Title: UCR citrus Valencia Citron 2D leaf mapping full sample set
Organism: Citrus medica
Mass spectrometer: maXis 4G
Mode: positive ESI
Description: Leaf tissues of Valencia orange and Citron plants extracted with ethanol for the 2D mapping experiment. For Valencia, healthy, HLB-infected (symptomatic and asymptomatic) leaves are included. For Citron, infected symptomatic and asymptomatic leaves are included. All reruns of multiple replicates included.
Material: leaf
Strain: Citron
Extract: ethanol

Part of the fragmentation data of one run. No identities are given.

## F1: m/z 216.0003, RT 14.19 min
m_z=215.999 h=2769
m_z=213.107 h=1070
m_z=198.042 h=886
m_z=193.005 h=1144
m_z=188.080 h=996
m_z=185.114 h=664
m_z=174.993 h=627
m_z=173.988 h=10000
m_z=173.115 h=1587
m_z=160.089 h=1181
m_z=157.976 h=922
m_z=106.029 h=591
m_z=88.104 h=1070
m_z=88.020 h=443
m_z=87.977 h=5645

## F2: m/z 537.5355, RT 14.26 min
m_z=537.539 h=5942
m_z=300.312 h=403
m_z=299.307 h=1873
m_z=283.282 h=2286
m_z=282.281 h=10000
m_z=281.297 h=2021

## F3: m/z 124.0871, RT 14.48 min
m_z=124.087 h=10000
m_z=83.055 h=115

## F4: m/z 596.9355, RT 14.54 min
m_z=550.912 h=1942
m_z=505.923 h=1505
m_z=504.928 h=10000
m_z=504.367 h=971
m_z=464.946 h=1019
m_z=431.172 h=1116
m_z=399.933 h=971
m_z=397.859 h=874
m_z=386.951 h=874
m_z=377.947 h=1650
m_z=368.957 h=1456
m_z=351.967 h=1213
m_z=349.267 h=1068
m_z=331.947 h=1019
m_z=303.124 h=1942
m_z=300.953 h=1262
m_z=263.955 h=1650
m_z=252.894 h=1165
m_z=243.239 h=1019
m_z=240.964 h=874
m_z=235.962 h=1602
m_z=226.971 h=1213
m_z=217.004 h=1068
m_z=196.971 h=1602
m_z=196.951 h=971
m_z=195.972 h=1650
m_z=171.996 h=1262
m_z=152.960 h=1990

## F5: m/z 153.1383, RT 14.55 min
m_z=153.141 h=10000
m_z=135.090 h=813
m_z=112.077 h=732
m_z=111.058 h=1423
m_z=95.078 h=1301

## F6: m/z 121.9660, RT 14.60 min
m_z=121.966 h=10000
m_z=116.012 h=115

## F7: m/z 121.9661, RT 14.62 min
m_z=122.097 h=500
m_z=122.069 h=223
m_z=121.966 h=10000
m_z=121.932 h=108
m_z=121.089 h=193

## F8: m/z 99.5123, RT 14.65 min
m_z=98.008 h=1729
m_z=97.011 h=10000
m_z=94.943 h=864
m_z=93.002 h=926
m_z=89.003 h=1080
m_z=88.005 h=5249
m_z=87.862 h=1080
m_z=78.999 h=1019

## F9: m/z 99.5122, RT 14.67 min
m_z=98.006 h=1383
m_z=97.008 h=10000
m_z=94.990 h=443
m_z=93.000 h=346
m_z=89.004 h=470
m_z=88.004 h=4053
m_z=80.001 h=346
m_z=79.010 h=581
m_z=78.943 h=401

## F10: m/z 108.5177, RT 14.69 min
m_z=107.004 h=2544
m_z=104.016 h=2106
m_z=99.950 h=2368
m_z=99.014 h=5791
m_z=98.943 h=3245
m_z=98.013 h=5000
m_z=95.015 h=6313
m_z=92.018 h=2896
m_z=87.005 h=10000
m_z=85.010 h=3596
m_z=77.996 h=2018

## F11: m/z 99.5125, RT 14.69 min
m_z=98.004 h=3313
m_z=97.009 h=10000
m_z=96.013 h=634
m_z=95.059 h=461
m_z=93.002 h=778
m_z=92.945 h=461
m_z=89.001 h=2103
m_z=88.004 h=4783
m_z=87.003 h=1470
m_z=78.999 h=663

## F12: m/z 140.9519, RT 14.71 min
m_z=140.951 h=10000
m_z=134.997 h=685
m_z=133.961 h=342
m_z=132.952 h=479
m_z=131.977 h=731
m_z=128.967 h=616
m_z=126.971 h=320
m_z=118.941 h=571
m_z=117.972 h=502
m_z=116.990 h=639
m_z=115.966 h=1461
m_z=113.973 h=753
m_z=106.963 h=502
m_z=100.932 h=776
m_z=98.968 h=502
m_z=90.949 h=1393
m_z=86.960 h=434

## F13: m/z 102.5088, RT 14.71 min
m_z=97.027 h=2832
m_z=96.940 h=512
m_z=91.999 h=572
m_z=91.001 h=1536
m_z=90.002 h=1115
m_z=88.023 h=10000
m_z=84.959 h=2169
m_z=80.996 h=934
m_z=79.018 h=6294

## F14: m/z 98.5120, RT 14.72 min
m_z=97.009 h=1444
m_z=96.009 h=6099
m_z=90.947 h=1069
m_z=88.006 h=521
m_z=87.004 h=10000
m_z=86.007 h=374
m_z=77.999 h=2219

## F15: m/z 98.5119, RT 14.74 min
m_z=97.007 h=2203
m_z=96.010 h=7402
m_z=95.978 h=546
m_z=93.906 h=452
m_z=90.948 h=471
m_z=90.008 h=1356
m_z=89.964 h=772
m_z=88.029 h=414
m_z=87.004 h=10000
m_z=83.996 h=452
m_z=77.998 h=3201

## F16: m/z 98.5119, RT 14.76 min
m_z=97.010 h=2583
m_z=96.009 h=5737
m_z=87.003 h=10000
m_z=86.007 h=399
m_z=77.997 h=1092

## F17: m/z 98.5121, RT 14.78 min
m_z=96.009 h=10000
m_z=90.014 h=779
m_z=89.960 h=456
m_z=89.938 h=475
m_z=89.017 h=456
m_z=88.029 h=970
m_z=87.004 h=8574
m_z=86.005 h=912
m_z=84.945 h=361
m_z=77.997 h=1940

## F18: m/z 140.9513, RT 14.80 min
m_z=140.951 h=10000
m_z=134.008 h=643
m_z=131.974 h=990
m_z=131.947 h=643
m_z=130.967 h=1139
m_z=116.972 h=446
m_z=116.007 h=817
m_z=115.933 h=495
m_z=113.963 h=594
m_z=108.958 h=966
m_z=106.964 h=619
m_z=106.943 h=594
m_z=104.939 h=520
m_z=90.945 h=668
m_z=88.925 h=470
m_z=84.959 h=495
m_z=82.026 h=520

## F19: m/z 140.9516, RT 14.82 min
m_z=140.953 h=10000
m_z=137.013 h=573
m_z=132.942 h=796
m_z=130.974 h=892
m_z=130.933 h=860
m_z=129.967 h=892
m_z=126.930 h=573
m_z=125.964 h=764
m_z=125.952 h=605
m_z=119.943 h=828
m_z=118.035 h=955
m_z=116.971 h=732
m_z=113.970 h=1433
m_z=111.971 h=1274
m_z=108.961 h=510
m_z=106.940 h=605
m_z=100.936 h=732
m_z=99.949 h=573
m_z=98.968 h=541
m_z=97.969 h=1179
m_z=90.944 h=923
m_z=89.937 h=1019
m_z=83.933 h=541
m_z=82.032 h=1115

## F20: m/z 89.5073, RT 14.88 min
m_z=87.004 h=10000
m_z=86.008 h=751
m_z=77.999 h=1385

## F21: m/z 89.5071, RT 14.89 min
m_z=87.004 h=10000
m_z=86.005 h=797
m_z=77.998 h=765

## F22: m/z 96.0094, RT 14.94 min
m_z=96.009 h=848
m_z=90.946 h=758
m_z=88.004 h=469
m_z=87.004 h=10000
m_z=86.006 h=1201
m_z=77.999 h=2466

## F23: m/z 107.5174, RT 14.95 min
m_z=105.017 h=432
m_z=104.993 h=576
m_z=100.944 h=667
m_z=99.948 h=2361
m_z=97.954 h=504
m_z=96.010 h=3604
m_z=95.007 h=306
m_z=91.958 h=378
m_z=90.949 h=991
m_z=88.004 h=450
m_z=87.004 h=10000
m_z=86.006 h=1442
m_z=82.997 h=378
m_z=77.998 h=1604
m_z=76.999 h=576

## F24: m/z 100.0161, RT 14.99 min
m_z=97.012 h=647
m_z=96.009 h=2329
m_z=90.947 h=699
m_z=87.079 h=414
m_z=87.004 h=10000
m_z=77.998 h=1902

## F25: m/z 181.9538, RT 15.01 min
m_z=179.982 h=699
m_z=177.982 h=699
m_z=160.966 h=962
m_z=159.970 h=8193
m_z=159.927 h=699
m_z=158.962 h=554
m_z=157.979 h=525
m_z=148.979 h=1632
m_z=143.994 h=845
m_z=143.942 h=612
m_z=142.959 h=496
m_z=141.959 h=10000
m_z=140.952 h=1779
m_z=139.968 h=904
m_z=138.947 h=583
m_z=134.997 h=699
m_z=133.957 h=554
m_z=131.965 h=1283
m_z=130.948 h=758
m_z=125.987 h=641
m_z=118.946 h=1050
m_z=115.934 h=671
m_z=113.964 h=1661
m_z=112.953 h=1371
m_z=106.937 h=962
m_z=95.973 h=699
m_z=90.947 h=2915
m_z=81.069 h=787

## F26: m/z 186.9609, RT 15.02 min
m_z=181.953 h=8369
m_z=163.947 h=10000
m_z=161.973 h=2146
m_z=161.946 h=1716
m_z=159.979 h=1331
m_z=149.027 h=1631
m_z=148.983 h=1760
m_z=146.966 h=3562
m_z=145.931 h=3218
m_z=141.959 h=2791
m_z=136.956 h=1416
m_z=135.950 h=2103
m_z=134.965 h=1545
m_z=132.964 h=1674
m_z=128.946 h=4248
m_z=123.947 h=1888
m_z=121.968 h=1159
m_z=118.968 h=1503
m_z=118.944 h=8281
m_z=116.987 h=1202
m_z=116.961 h=3218
m_z=115.944 h=1846
m_z=113.968 h=1931
m_z=105.963 h=1159
m_z=105.937 h=1588
m_z=103.956 h=1459
m_z=88.973 h=1245
m_z=74.957 h=1116
